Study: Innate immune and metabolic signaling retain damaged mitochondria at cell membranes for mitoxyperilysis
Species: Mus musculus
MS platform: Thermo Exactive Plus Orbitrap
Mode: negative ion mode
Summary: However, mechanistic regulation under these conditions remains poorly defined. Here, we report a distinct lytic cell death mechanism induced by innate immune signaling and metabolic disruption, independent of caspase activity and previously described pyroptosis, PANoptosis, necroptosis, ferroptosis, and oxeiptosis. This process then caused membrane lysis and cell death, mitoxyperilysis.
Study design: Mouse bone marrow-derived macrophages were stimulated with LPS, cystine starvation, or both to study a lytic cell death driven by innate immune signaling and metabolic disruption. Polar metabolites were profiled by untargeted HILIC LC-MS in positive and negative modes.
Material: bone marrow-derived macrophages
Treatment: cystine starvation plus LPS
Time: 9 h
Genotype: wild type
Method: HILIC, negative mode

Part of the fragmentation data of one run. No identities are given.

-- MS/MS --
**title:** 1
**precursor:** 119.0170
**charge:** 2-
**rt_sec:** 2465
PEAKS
#1 60.975 , 2.2
#2 73.029 , 3.2
#3 75.008 , 2.5
#4 75.033 , 2.7
#5 76.970 , 31.5
#6 94.981 , 12.5
#7 101.006 , 6.0
#8 117.001 , 1.8
#9 119.017 , 100.0
#10 137.028 , 1.4

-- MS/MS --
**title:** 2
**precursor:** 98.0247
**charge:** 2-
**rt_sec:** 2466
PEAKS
#1 62.570 , 0.7
#2 71.075 , 0.6
#3 73.245 , 0.7
#4 94.656 , 0.8
#5 98.025 , 100.0

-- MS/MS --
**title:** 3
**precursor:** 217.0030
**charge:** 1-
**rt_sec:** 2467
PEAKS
#1 59.013 , 100.0
#2 174.993 , 38.9
#3 217.003 , 6.2

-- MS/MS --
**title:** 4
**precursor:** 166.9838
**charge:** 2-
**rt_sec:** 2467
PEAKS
#1 138.953 , 8.8
#2 148.973 , 93.4
#3 166.984 , 100.0
#4 184.995 , 4.7

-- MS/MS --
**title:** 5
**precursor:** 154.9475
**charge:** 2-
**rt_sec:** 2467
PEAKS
#1 59.013 , 1.1
#2 59.880 , 1.0
#3 72.993 , 2.5
#4 73.781 , 1.1
#5 84.045 , 1.1
#6 93.980 , 1.1
#7 135.490 , 1.1
#8 152.022 , 1.0
#9 154.947 , 100.0
#10 172.958 , 6.3

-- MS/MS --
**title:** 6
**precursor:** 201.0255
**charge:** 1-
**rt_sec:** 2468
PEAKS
#1 59.013 , 100.0
#2 157.036 , 7.0
#3 201.026 , 7.0

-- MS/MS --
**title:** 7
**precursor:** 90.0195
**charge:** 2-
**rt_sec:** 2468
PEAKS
#1 61.729 , 46.3
#2 64.315 , 48.9
#3 69.143 , 44.2
#4 90.020 , 100.0
#5 93.575 , 43.3
#6 101.627 , 48.6

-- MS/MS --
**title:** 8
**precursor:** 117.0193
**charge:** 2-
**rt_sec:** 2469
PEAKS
#1 73.029 , 100.0
#2 99.009 , 8.8
#3 117.019 , 22.9

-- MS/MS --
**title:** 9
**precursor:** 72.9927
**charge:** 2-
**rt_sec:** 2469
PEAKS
#1 51.191 , 0.6
#2 61.039 , 0.7
#3 63.791 , 0.6
#4 70.517 , 0.6
#5 72.993 , 100.0
#6 77.624 , 0.7
#7 82.998 , 0.6

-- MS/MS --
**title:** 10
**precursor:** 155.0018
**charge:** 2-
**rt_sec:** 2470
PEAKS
#1 59.013 , 39.0
#2 72.993 , 21.3
#3 97.644 , 19.3
#4 111.020 , 21.6
#5 115.126 , 19.7
#6 129.776 , 23.1
#7 162.508 , 23.8
#8 169.897 , 22.3
#9 170.522 , 19.3
#10 172.958 , 100.0

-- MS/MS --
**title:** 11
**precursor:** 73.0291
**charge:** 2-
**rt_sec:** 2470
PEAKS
#1 51.806 , 0.9
#2 60.865 , 0.8
#3 73.029 , 100.0
#4 78.265 , 0.8
#5 83.722 , 0.8
#6 86.758 , 0.9

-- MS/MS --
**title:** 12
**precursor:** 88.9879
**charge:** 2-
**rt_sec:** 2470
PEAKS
#1 52.595 , 3.3
#2 54.024 , 4.3
#3 59.013 , 100.0
#4 60.993 , 55.7
#5 74.633 , 3.9
#6 75.193 , 3.4
#7 83.947 , 3.9
#8 88.988 , 36.0
#9 100.037 , 3.6
#10 101.873 , 3.7

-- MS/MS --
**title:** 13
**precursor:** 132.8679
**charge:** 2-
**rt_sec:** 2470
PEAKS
#1 59.013 , 2.7
#2 71.013 , 45.7
#3 72.993 , 11.6
#4 89.024 , 8.8
#5 115.004 , 100.0
#6 132.868 , 36.8

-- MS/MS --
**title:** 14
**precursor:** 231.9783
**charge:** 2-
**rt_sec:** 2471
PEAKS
#1 59.013 , 100.0
#2 165.131 , 2.2
#3 187.989 , 9.9
#4 201.377 , 2.1
#5 218.632 , 2.4

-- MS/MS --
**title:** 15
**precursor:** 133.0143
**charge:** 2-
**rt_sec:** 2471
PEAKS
#1 59.013 , 2.6
#2 71.013 , 44.3
#3 72.993 , 10.0
#4 89.024 , 7.6
#5 115.004 , 100.0
#6 133.014 , 43.2

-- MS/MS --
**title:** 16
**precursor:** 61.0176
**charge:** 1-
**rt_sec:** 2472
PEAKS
#1 60.988 , 7.5
#2 60.993 , 4.1
#3 61.018 , 100.0

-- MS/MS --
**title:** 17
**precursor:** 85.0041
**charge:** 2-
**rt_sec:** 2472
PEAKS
#1 56.939 , 1.5
#2 57.993 , 7.8
#3 58.174 , 1.2
#4 59.674 , 1.1
#5 63.958 , 1.7
#6 85.004 , 100.0
#7 86.641 , 1.4
#8 100.467 , 1.5

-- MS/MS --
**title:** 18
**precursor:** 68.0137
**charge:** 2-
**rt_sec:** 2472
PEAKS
#1 50.003 , 53.5
#2 65.998 , 1.2
#3 68.014 , 100.0

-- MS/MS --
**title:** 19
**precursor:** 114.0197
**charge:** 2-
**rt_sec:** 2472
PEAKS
#1 52.019 , 12.6
#2 69.425 , 2.4
#3 72.009 , 4.8
#4 72.993 , 25.6
#5 90.613 , 2.7
#6 96.009 , 100.0
#7 99.065 , 2.6
#8 114.020 , 12.8
#9 117.461 , 2.4
#10 131.192 , 2.7

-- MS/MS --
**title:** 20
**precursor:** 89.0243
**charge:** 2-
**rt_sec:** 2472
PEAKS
#1 58.895 , 3.6
#2 59.013 , 100.0
#3 59.844 , 3.3
#4 60.993 , 52.7
#5 71.811 , 3.4
#6 77.998 , 3.6
#7 78.713 , 3.6
#8 85.945 , 3.7
#9 89.024 , 57.9
#10 90.807 , 3.3

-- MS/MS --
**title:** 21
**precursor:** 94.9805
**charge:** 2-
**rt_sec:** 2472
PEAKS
#1 76.970 , 100.0
#2 94.981 , 62.0

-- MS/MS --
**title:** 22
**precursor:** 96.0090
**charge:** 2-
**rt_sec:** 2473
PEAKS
#1 52.019 , 47.6
#2 55.752 , 7.7
#3 60.213 , 8.1
#4 68.014 , 17.3
#5 77.969 , 75.6
#6 96.009 , 100.0
#7 112.496 , 7.3

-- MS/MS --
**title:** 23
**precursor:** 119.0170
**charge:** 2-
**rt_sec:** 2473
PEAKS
#1 60.975 , 2.8
#2 73.029 , 6.1
#3 75.008 , 7.6
#4 75.033 , 6.3
#5 76.970 , 41.1
#6 94.981 , 13.5
#7 101.006 , 3.1
#8 117.001 , 3.0
#9 119.017 , 100.0
#10 137.027 , 2.1

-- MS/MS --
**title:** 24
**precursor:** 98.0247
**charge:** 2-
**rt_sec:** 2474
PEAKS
#1 61.112 , 0.7
#2 66.688 , 0.7
#3 72.850 , 0.8
#4 80.930 , 0.8
#5 90.034 , 0.7
#6 95.936 , 0.7
#7 98.025 , 100.0
#8 107.072 , 0.7
#9 107.615 , 0.7
#10 111.615 , 0.8

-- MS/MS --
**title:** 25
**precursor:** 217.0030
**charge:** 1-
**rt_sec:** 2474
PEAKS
#1 59.013 , 100.0
#2 174.993 , 40.3
#3 217.003 , 6.4

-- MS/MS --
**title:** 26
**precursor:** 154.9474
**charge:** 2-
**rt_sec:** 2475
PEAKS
#1 59.013 , 5.7
#2 61.664 , 1.1
#3 72.993 , 1.7
#4 95.254 , 1.1
#5 96.145 , 1.3
#6 132.127 , 1.4
#7 134.571 , 1.2
#8 135.371 , 1.1
#9 154.947 , 100.0
#10 172.958 , 3.0

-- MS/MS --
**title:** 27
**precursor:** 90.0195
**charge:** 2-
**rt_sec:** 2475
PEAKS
#1 54.394 , 66.0
#2 55.260 , 66.6
#3 61.242 , 59.9
#4 65.196 , 60.4
#5 65.198 , 76.5
#6 90.019 , 100.0
#7 91.831 , 67.9
#8 93.657 , 69.1
#9 93.866 , 71.5
#10 95.818 , 76.3

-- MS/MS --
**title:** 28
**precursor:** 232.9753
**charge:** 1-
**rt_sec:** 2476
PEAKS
#1 59.013 , 100.0
#2 188.986 , 5.8

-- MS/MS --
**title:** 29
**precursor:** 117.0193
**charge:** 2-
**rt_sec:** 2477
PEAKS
#1 73.029 , 100.0
#2 99.009 , 9.7
#3 117.019 , 22.9

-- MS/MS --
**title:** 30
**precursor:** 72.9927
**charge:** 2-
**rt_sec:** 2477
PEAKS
#1 52.735 , 0.5
#2 60.114 , 0.6
#3 60.908 , 0.6
#4 62.141 , 0.6
#5 66.564 , 0.6
#6 68.562 , 0.8
#7 72.993 , 100.0
#8 78.817 , 0.8

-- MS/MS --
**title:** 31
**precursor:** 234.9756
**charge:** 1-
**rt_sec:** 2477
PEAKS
#1 59.013 , 100.0
#2 131.973 , 10.1
#3 175.963 , 7.0

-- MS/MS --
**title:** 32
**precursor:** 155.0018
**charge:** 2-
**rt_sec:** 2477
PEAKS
#1 54.286 , 25.0
#2 59.013 , 100.0
#3 72.263 , 21.2
#4 72.993 , 32.0
#5 76.187 , 21.8
#6 76.416 , 20.2
#7 96.404 , 22.8
#8 106.666 , 22.6
#9 129.617 , 22.5
#10 172.958 , 90.0

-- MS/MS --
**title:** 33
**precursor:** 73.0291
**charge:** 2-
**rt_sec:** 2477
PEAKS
#1 63.445 , 0.9
#2 73.029 , 100.0
#3 84.091 , 0.9
#4 84.891 , 0.8

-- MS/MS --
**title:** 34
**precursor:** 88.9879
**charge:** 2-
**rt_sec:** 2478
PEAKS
#1 53.196 , 3.7
#2 59.013 , 100.0
#3 60.993 , 48.2
#4 66.751 , 3.3
#5 78.675 , 3.8
#6 82.356 , 3.8
#7 88.988 , 26.1
#8 95.738 , 4.1

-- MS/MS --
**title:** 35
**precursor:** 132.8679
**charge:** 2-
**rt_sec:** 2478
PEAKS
#1 59.013 , 2.7
#2 71.013 , 46.7
#3 72.993 , 9.4
#4 89.024 , 7.5
#5 115.004 , 100.0
#6 132.868 , 31.8

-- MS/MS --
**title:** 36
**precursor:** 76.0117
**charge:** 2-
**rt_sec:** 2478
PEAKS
#1 55.997 , 1.7
#2 59.081 , 1.6
#3 66.024 , 1.6
#4 66.468 , 1.8
#5 73.826 , 1.6
#6 73.996 , 4.5
#7 76.012 , 100.0
#8 82.878 , 2.0
#9 84.188 , 1.7

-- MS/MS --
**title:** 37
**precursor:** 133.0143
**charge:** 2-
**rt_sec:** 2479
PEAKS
#1 59.013 , 2.8
#2 71.013 , 45.3
#3 72.993 , 10.9
#4 89.024 , 7.6
#5 115.004 , 100.0
#6 133.014 , 38.8

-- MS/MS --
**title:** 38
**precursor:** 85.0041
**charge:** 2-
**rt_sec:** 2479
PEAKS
#1 54.007 , 1.3
#2 57.993 , 13.0
#3 64.842 , 1.3
#4 65.036 , 1.4
#5 76.198 , 1.5
#6 80.987 , 1.3
#7 81.351 , 1.3
#8 85.004 , 100.0
#9 95.970 , 1.4
#10 102.790 , 1.5

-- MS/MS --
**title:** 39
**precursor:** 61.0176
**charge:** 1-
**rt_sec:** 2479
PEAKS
#1 60.988 , 8.5
#2 60.993 , 4.6
#3 61.018 , 100.0

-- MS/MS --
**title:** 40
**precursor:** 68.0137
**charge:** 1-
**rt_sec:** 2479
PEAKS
#1 50.003 , 62.4
#2 65.998 , 4.2
#3 68.014 , 100.0

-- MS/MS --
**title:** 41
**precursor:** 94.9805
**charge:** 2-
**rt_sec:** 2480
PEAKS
#1 76.970 , 100.0
#2 94.981 , 57.0

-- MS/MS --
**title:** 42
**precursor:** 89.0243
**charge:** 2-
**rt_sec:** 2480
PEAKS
#1 55.287 , 3.7
#2 57.636 , 4.5
#3 59.013 , 100.0
#4 60.993 , 66.2
#5 69.026 , 4.0
#6 74.819 , 4.0
#7 76.373 , 4.6
#8 89.024 , 79.1
#9 91.008 , 5.1
#10 92.808 , 4.4

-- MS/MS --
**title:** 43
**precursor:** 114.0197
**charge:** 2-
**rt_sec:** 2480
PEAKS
#1 52.019 , 13.5
#2 72.009 , 3.0
#3 72.993 , 22.0
#4 78.099 , 2.4
#5 80.637 , 2.2
#6 85.232 , 2.3
#7 96.009 , 100.0
#8 100.036 , 2.4
#9 114.020 , 17.5
#10 134.363 , 2.4

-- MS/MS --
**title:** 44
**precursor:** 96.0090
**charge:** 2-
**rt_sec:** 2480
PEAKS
#1 52.019 , 31.8
#2 52.608 , 6.4
#3 68.014 , 7.8
#4 71.465 , 6.5
#5 75.417 , 6.2
#6 77.969 , 58.4
#7 81.811 , 5.8
#8 96.009 , 100.0
#9 99.834 , 5.8
#10 110.539 , 5.5

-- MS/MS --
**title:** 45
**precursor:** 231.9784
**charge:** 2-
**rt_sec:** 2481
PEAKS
#1 59.013 , 100.0
#2 187.989 , 8.0

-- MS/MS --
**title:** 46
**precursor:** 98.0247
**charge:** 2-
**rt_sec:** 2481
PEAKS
#1 70.029 , 1.0
#2 71.013 , 1.2
#3 73.414 , 0.6
#4 78.494 , 0.7
#5 83.604 , 0.6
#6 87.739 , 0.7
#7 92.757 , 0.6
#8 98.025 , 100.0
#9 104.168 , 0.7
#10 119.899 , 0.6

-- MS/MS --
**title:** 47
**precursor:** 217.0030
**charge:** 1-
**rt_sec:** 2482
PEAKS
#1 59.013 , 100.0
#2 174.993 , 39.9
#3 217.003 , 7.8

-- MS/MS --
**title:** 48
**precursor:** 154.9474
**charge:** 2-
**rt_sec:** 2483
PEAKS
#1 72.993 , 2.6
#2 79.787 , 1.1
#3 81.359 , 1.1
#4 111.443 , 1.1
#5 113.061 , 1.6
#6 127.004 , 1.1
#7 147.718 , 1.3
#8 154.947 , 100.0
#9 157.384 , 1.2
#10 172.958 , 9.4

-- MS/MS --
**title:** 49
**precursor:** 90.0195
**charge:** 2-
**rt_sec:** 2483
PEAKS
#1 59.013 , 69.1
#2 68.559 , 61.6
#3 79.714 , 79.0
#4 81.223 , 75.4
#5 87.386 , 75.8
#6 90.020 , 88.0
#7 94.927 , 86.3
#8 103.909 , 63.7
#9 105.998 , 100.0
#10 106.550 , 86.6

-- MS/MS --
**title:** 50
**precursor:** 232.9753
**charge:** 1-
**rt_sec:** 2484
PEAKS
#1 59.013 , 100.0
#2 188.986 , 5.6

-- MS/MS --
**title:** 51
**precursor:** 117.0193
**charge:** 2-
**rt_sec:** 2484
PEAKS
#1 73.029 , 100.0
#2 99.009 , 9.2
#3 117.019 , 22.4

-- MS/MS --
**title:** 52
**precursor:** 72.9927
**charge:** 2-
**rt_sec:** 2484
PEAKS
#1 53.857 , 0.6
#2 59.970 , 0.6
#3 66.869 , 0.6
#4 70.301 , 0.7
#5 72.993 , 100.0
#6 82.447 , 0.8
#7 87.665 , 0.6

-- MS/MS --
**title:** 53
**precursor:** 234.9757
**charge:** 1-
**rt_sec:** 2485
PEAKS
#1 59.013 , 100.0
#2 131.973 , 9.2
#3 175.962 , 6.6

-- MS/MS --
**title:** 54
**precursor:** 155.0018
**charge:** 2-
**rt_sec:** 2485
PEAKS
#1 59.013 , 29.3
#2 63.545 , 15.8
#3 72.993 , 22.2
#4 79.080 , 16.9
#5 105.247 , 17.7
#6 140.451 , 17.1
#7 146.726 , 17.8
#8 167.486 , 16.8
#9 171.344 , 18.3
#10 172.958 , 100.0

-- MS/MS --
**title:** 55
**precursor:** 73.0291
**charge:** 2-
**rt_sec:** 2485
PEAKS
#1 52.030 , 0.8
#2 54.861 , 0.8
#3 56.485 , 0.8
#4 57.670 , 0.8
#5 58.762 , 0.8
#6 59.991 , 0.8
#7 73.029 , 100.0
#8 75.566 , 0.9
#9 80.352 , 0.8

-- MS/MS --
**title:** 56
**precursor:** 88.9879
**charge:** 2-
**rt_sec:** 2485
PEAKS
#1 54.254 , 3.3
#2 59.013 , 100.0
#3 60.993 , 44.9
#4 61.239 , 3.6
#5 62.287 , 3.5
#6 71.370 , 3.8
#7 78.062 , 4.3
#8 88.988 , 31.0
#9 94.653 , 3.6
#10 100.878 , 4.0

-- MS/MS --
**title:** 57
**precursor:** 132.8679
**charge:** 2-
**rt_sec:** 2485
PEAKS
#1 59.013 , 2.6
#2 71.013 , 43.7
#3 72.993 , 10.8
#4 89.024 , 7.4
#5 115.004 , 100.0
#6 132.868 , 33.6

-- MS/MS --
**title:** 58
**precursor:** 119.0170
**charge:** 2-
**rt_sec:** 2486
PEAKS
#1 68.341 , 1.5
#2 75.008 , 5.9
#3 75.033 , 1.7
#4 76.970 , 36.7
#5 92.673 , 1.4
#6 94.981 , 13.6
#7 100.540 , 1.5
#8 101.006 , 6.6
#9 119.017 , 100.0
#10 121.614 , 1.4

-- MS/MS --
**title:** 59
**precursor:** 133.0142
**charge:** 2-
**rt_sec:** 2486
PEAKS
#1 59.013 , 2.5
#2 71.013 , 45.8
#3 72.993 , 10.6
#4 89.024 , 7.5
#5 115.004 , 100.0
#6 133.014 , 37.9

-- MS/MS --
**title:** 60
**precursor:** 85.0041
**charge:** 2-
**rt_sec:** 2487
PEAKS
#1 51.370 , 1.1
#2 57.993 , 8.5
#3 80.147 , 1.3
#4 85.004 , 100.0
#5 89.010 , 1.3
#6 104.274 , 1.5
